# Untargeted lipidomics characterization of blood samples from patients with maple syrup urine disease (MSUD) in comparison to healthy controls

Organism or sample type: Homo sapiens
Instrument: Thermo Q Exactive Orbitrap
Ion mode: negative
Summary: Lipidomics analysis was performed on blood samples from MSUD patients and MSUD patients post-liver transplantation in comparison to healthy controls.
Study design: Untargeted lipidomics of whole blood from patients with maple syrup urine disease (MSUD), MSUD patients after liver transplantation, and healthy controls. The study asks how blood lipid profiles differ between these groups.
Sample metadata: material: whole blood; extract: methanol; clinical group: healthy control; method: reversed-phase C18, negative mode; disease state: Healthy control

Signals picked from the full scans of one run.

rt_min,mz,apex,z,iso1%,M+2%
1.74,181.086,1.1e4,-,-,-
1.75,526.315,1.6e5,1,28,-
1.75,512.235,6.1e4,2,52,-
1.75,377.237,4.0e4,-,-,-
1.75,430.318,3.6e4,-,-,-
1.75,561.251,3.1e4,-,-,-
1.75,435.312,3.1e4,-,-,-
1.75,897.432,2.9e4,-,-,-
1.75,535.310,2.0e4,-,-,-
1.75,165.102,1.1e4,-,-,-
1.76,595.289,1.2e5,1,35,-
1.76,520.268,1.1e5,1,31,-
1.76,570.173,9.1e4,-,-,-
1.76,489.359,8.6e4,1,27,-
1.76,463.166,7.9e4,1,22,27
1.76,441.253,4.0e4,-,-,-
1.76,449.327,3.8e4,-,-,-
1.76,618.287,2.4e4,-,-,-
1.76,660.168,2.0e4,-,-,-
1.76,407.221,1.2e4,-,-,-
1.76,497.230,1.0e4,-,-,-
1.77,291.200,6.9e4,1,18,-
1.77,249.186,6.2e4,-,-,-
1.77,457.354,6.0e4,1,29,-
1.77,429.333,3.1e4,-,-,-
1.77,485.279,2.5e4,-,-,-
1.77,142.924,1.8e4,-,-,-
1.77,389.271,1.8e4,-,-,-
1.77,427.270,1.5e4,-,-,-
1.77,677.228,1.3e4,-,-,-
1.77,270.252,1.2e4,-,-,-
1.77,224.085,1.2e4,-,-,-
1.77,241.119,9.8e3,-,-,-
1.77,126.055,8.4e3,-,-,-
1.78,429.301,9.3e4,1,28,-
1.78,609.282,3.4e4,2,62,-
1.78,281.213,2.3e4,-,-,-
1.78,736.369,2.3e4,-,-,-
1.78,617.279,2.0e4,-,-,-
1.78,287.114,9.2e3,-,-,-
